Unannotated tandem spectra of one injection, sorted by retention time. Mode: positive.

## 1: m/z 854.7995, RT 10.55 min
551.4862|1
551.5078|2
552.5029|4
553.5032|9
554.5106|12
555.5135|6
577.5224|3
578.5201|10
579.5228|20
580.5263|34
581.5281|19
854.7934|100

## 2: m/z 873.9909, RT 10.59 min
263.2352|3
265.2508|2
313.2768|2
551.4990|2
573.4855|4
574.4896|7
575.5023|100
576.5063|15
577.5159|74
578.5198|2
599.5037|3
600.5033|10
601.5176|92
602.5228|6
603.5323|11
856.7458|6
857.7595|9

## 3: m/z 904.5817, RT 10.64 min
263.2365|2
264.2404|2
265.2520|4
266.2560|3
339.2884|3
340.2925|3
341.3004|2
574.4908|1
575.5031|9
576.5075|24
577.5123|29
578.5221|24
579.5256|23
580.5393|1
601.5196|12
602.5225|39
603.5302|71
604.5367|100
605.5402|100
606.5538|43
607.5558|44
629.5507|11
630.5541|38
631.5576|45
632.5699|5
633.5735|6
869.7866|5
886.7952|1
886.8807|1
887.7983|33
901.9372|5

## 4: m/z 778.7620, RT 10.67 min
116.1444|2
237.2211|2
239.2373|12
255.2317|4
257.2453|1
505.4962|2
761.7360|100
778.7584|39

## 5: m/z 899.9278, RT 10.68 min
203.1793|3
269.2252|4
287.2367|6
289.2538|3
313.2724|5
339.2919|6
551.5007|3
575.5071|12
576.5072|15
577.5146|62
578.5206|66
579.5356|14
599.5036|27
600.5074|46
601.5199|100
602.5215|45
603.5345|39
604.5389|9
617.5547|5
625.5204|12
626.5211|31
627.5329|23
628.5295|5
864.7383|4
882.7620|52
883.7794|20

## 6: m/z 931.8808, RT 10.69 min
59.0630|5
289.2515|3
290.2553|4
340.2928|3
577.5144|7
578.5204|20
579.5252|30
580.5281|20
600.5034|5
601.5095|13
602.5190|24
603.5255|32
604.5304|38
605.5420|31
606.5481|38
607.5554|34
608.5581|25
627.5317|4
628.5376|19
629.5421|51
630.5486|81
631.5566|100
632.5611|96
633.5710|39
634.5756|33
635.5870|3
656.5656|14
657.5698|32
658.5743|29
896.8007|17
914.8152|88
928.8708|6

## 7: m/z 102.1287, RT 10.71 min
53.0040|1
57.0739|2
58.0675|8
59.9000|1
60.0469|41
60.0832|30
61.0690|1
72.0827|2
74.0986|6
84.0830|1
102.1279|100

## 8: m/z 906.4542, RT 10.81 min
265.2530|3
266.2567|3
267.2637|1
293.2834|1
339.2893|1
340.2934|1
341.3011|1
575.5039|4
576.5072|12
577.5164|39
578.5211|64
579.5239|50
603.5346|26
604.5374|63
605.5439|78
606.5515|100
607.5553|76
608.5696|10
609.5704|9
631.5652|27
632.5684|69
633.5716|60
634.5874|3
635.5870|3
871.7992|1
888.8078|2
889.8138|15
903.9414|4

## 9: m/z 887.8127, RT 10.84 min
313.2787|1
315.2711|1
537.5232|6
538.5262|10
563.5360|1
564.5406|1
575.5022|5
577.5189|10
579.5323|1
588.5192|2
589.5248|1
590.5226|2
590.5675|1
591.5566|1
592.5663|1
601.5198|1
602.5226|2
603.5372|11
605.5500|24
607.5635|8
613.5546|3
614.5557|7
627.5351|1
628.5380|2
631.5634|16
633.5781|1
869.7868|1
869.8303|1
869.8702|1
870.7966|10
887.8060|100

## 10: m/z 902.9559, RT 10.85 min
265.2523|2
339.2894|2
575.5031|13
577.5189|13
578.5219|1
579.5290|2
601.5192|18
602.5231|4
603.5329|100
604.5389|9
605.5480|23
629.5496|23
630.5558|1
631.5651|4
867.7766|2
885.7902|11
899.9373|1

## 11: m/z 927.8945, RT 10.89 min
203.1781|5
287.2390|6
315.2684|5
339.2899|8
340.2935|5
577.5168|31
578.5219|46
579.5253|7
600.5063|7
601.5143|18
602.5198|15
603.5366|24
604.5353|35
605.5474|31
606.5486|53
607.5612|10
625.5200|9
626.5223|23
627.5298|66
628.5362|100
629.5510|36
630.5511|26
631.5690|13
653.5475|23
654.5541|48
655.5584|5
892.7978|6
910.7918|98
911.8131|7

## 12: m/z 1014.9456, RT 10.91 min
88.1135|4
102.1284|12
665.5852|1
667.5903|1
693.6121|1
997.8061|1
997.8616|1
1014.9391|100

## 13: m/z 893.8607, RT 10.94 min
550.4905|2
563.5016|8
564.5058|15
566.5206|4
577.5201|38
578.5227|68
579.5345|6
580.5353|8
591.5342|31
592.5385|60
593.5498|46
594.5536|88
605.5502|26
606.5535|52
607.5632|5
608.5696|7
619.5666|46
620.5697|100
621.5825|2
622.5859|3
633.5839|3
634.5849|9
876.8144|3

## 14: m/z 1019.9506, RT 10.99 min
102.1278|4
103.1307|2
104.0711|1
130.0972|1
130.1591|1
369.3510|12
625.5153|1
651.6118|1
653.5598|1
737.6923|1
906.8203|1
937.8182|38
938.8240|2
938.8525|1
959.7671|1
1002.8604|1
1019.9359|100

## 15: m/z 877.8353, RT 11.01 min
265.2512|2
266.2565|1
575.4991|2
576.5029|5
577.5168|63
578.5204|100
579.5272|4
580.5286|3
603.5328|37
604.5364|75
605.5456|2
606.5496|1
860.7739|6
874.9978|2

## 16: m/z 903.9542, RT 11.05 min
265.2510|2
339.2885|1
575.5007|6
576.5060|8
577.5172|12
578.5230|6
601.5167|5
602.5207|11
603.5343|60
604.5380|100
605.5493|26
606.5536|12
607.5587|1
629.5473|7
630.5512|15
631.5670|11
632.5720|2
886.7943|9
887.7960|1

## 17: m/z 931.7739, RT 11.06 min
265.2531|2
575.5043|7
576.5048|6
577.5174|13
578.5202|4
601.5151|8
602.5195|15
603.5334|53
604.5369|50
605.5484|11
606.5486|5
608.5687|2
629.5528|6
630.5475|12
631.5649|58
632.5685|100
633.5798|56
634.5851|22
635.5971|7
657.5772|4
658.5812|13
659.5932|15
660.5973|2
896.8200|2
914.8204|14
915.8441|2

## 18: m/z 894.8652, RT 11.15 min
253.2532|1
313.2721|1
537.4935|1
549.4837|10
549.5588|4
551.5057|12
565.5215|12
573.4874|8
575.5084|11
577.5135|2
579.5344|52
580.5361|1
593.5519|23
594.5696|4
595.5615|1
597.4853|6
599.5084|4
603.5292|1
606.5444|1
607.5658|100
608.5709|1
620.5673|1
621.4913|4
621.5820|48
623.5044|6
635.5922|2
649.6104|2
859.8443|1
877.7266|7
879.7446|3

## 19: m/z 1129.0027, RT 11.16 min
517.4643|1
549.4835|1
551.4930|1
573.4854|3
575.5031|11
577.5164|16
579.5294|1
599.5045|3
601.5206|3
603.5309|5
605.5508|4
801.6911|2
803.6961|1
827.7113|5
829.7276|22
831.7407|4
837.7431|1
850.7784|1
855.7419|34
856.7388|1
857.7633|1
1111.9817|7
1129.0106|100

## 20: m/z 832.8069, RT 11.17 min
184.0726|3
257.2465|1
265.2495|1
355.0623|1
503.4890|4
531.5118|2
533.5293|16
535.4612|1
535.5444|36
545.5225|1
547.4753|1
559.4519|1
559.5430|31
561.5012|2
561.5591|37
563.5690|1
573.4902|1
575.5005|1
576.5020|1
577.5055|1
587.5255|1
587.5728|2
589.5934|3
627.5318|1
649.5135|2
773.4570|1
773.5098|1
773.5493|1
774.5197|1
814.8572|1
815.7151|1
815.7752|3
815.8406|1
830.1598|1
832.8089|100

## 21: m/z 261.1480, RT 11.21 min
98.9760|100
99.9759|20
109.1023|14
139.9989|40
158.9962|17
159.0304|17
159.9953|26
160.0292|9
174.1088|36
220.0574|10

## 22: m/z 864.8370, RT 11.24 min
262.2535|1
537.5174|1
549.4915|2
551.5023|2
563.5370|26
564.5052|6
565.5477|83
577.5144|40
578.5180|4
579.5298|10
584.5785|1
589.5230|2
590.5239|5
591.5602|100
593.5852|8
604.5452|1
605.5504|7
619.6030|1
806.5640|3
847.8093|15

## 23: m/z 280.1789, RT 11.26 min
93.0349|1
121.0288|5
122.0322|4
149.0234|100
150.0268|98
205.0859|5
206.0895|14

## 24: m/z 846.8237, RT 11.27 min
237.2218|1
263.2368|2
313.2717|2
503.4752|2
517.4964|2
545.5343|3
547.4696|29
547.5405|6
549.4860|66
549.5604|8
551.5114|3
573.4873|71
573.5588|5
575.5021|100
575.5807|1
576.5109|1
577.5189|6
601.5179|17
811.7195|2
829.7291|11

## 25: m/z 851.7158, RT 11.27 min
239.2375|1
549.4872|1
550.4868|2
551.5038|23
552.5065|40
576.5064|2
577.5186|52
578.5233|100
579.5256|2
580.5314|2
834.7611|2

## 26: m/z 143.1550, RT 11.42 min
59.0631|11
84.0821|5
101.1075|10
102.0915|1
143.1542|100

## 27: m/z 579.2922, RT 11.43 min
301.1405|100
579.2903|15

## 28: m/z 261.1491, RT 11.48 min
54.9904|3
82.9932|4
88.1120|3
97.9918|4
98.9749|100
99.9781|2
112.9525|3
119.0249|4
130.1012|2
132.1449|3
139.9948|16
140.9709|7
141.0049|15
142.0352|37
143.0355|5
147.1196|7
156.0602|2
159.0056|5
159.0284|16
160.0008|5
160.0373|22
160.9905|3
168.0696|2
174.1164|13
178.0965|9
201.0468|2
201.0658|4
208.2191|4
219.0998|6
219.1242|4
242.9756|6
243.1989|19
244.1629|24

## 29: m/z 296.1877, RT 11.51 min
121.0284|3
149.0233|100
205.0862|18
279.1593|20

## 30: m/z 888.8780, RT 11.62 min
59.0614|2
265.2531|3
503.4699|2
517.4986|2
531.5129|14
533.5349|2
545.5287|5
561.5571|10
563.5574|2
575.5027|12
577.5137|4
577.5345|2
578.5179|3
587.5706|7
588.5077|3
589.5181|49
589.5903|100
591.5352|34
591.6012|12
601.5156|25
602.5256|2
603.5302|27
615.5317|14
615.6074|5
617.5436|2
617.5651|2
617.6179|4
870.8391|2
871.7408|2
871.8017|12
871.8670|4

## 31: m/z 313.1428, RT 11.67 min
65.0413|4
81.0770|2
91.0545|84
95.0846|3
100.0392|2
102.1261|3
105.0338|3
109.1024|2
121.0276|5
149.0230|100
170.0815|3
205.0836|31
212.1088|3
212.1658|3
229.1390|2
239.0750|2
269.0251|3
271.1626|2
278.1893|2
281.2444|3
295.1216|3
296.1493|2
296.1733|8
296.2023|5
313.1441|51

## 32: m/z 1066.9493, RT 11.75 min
121.1017|1
137.1326|1
177.1637|14
189.1639|1
203.1797|1
215.1793|1
269.2258|1
285.2580|2
321.2571|1
347.2733|2
351.3065|1
359.2733|1
361.2878|1
387.3057|1
399.3062|1
401.3219|1
405.3487|1
413.3199|1
427.3542|1
444.3748|12
537.4463|12
603.5107|5
617.5298|1
643.5469|1
655.5464|1
657.5659|2
669.5590|2
793.6862|39
859.7518|1
873.7760|1
899.7856|4
913.8074|1
925.8057|1
1049.9270|48
1050.9285|1
1066.9540|100

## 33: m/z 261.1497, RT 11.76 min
54.9877|4
86.1030|13
88.1144|7
97.9934|11
98.9752|100
99.9779|33
130.1002|16
140.0013|30
141.0064|6
142.0284|8
142.0385|8
143.1636|13
159.0290|4
159.9925|9
160.0014|11
160.0354|34
200.0632|15
201.0245|5
201.0606|25
219.1026|21
242.9737|17

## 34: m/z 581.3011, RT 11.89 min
88.1137|1
301.1404|71
302.1429|100
303.1469|72
476.2298|2
494.2646|1
521.1185|1
564.4921|1
581.3004|51

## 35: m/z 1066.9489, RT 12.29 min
121.1003|1
137.1320|1
177.1629|9
185.1309|1
189.1630|1
215.1773|1
269.2257|1
321.2563|3
347.2748|2
361.2899|1
365.3218|1
401.3223|1
405.3496|1
413.3221|1
537.4447|7
577.4966|1
603.5099|3
617.5296|1
643.5417|1
657.5573|2
669.5572|2
793.6843|31
859.7488|1
1049.9246|20
1066.9529|100

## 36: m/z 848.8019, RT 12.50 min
263.2365|1
313.2728|1
549.4862|54
550.4905|2
551.5018|23
574.4902|2
575.5023|100
576.5064|3
577.5177|54
603.5324|8
831.7437|3
846.0583|1

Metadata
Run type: pooled QC
Method: QTOF positive mode
Project: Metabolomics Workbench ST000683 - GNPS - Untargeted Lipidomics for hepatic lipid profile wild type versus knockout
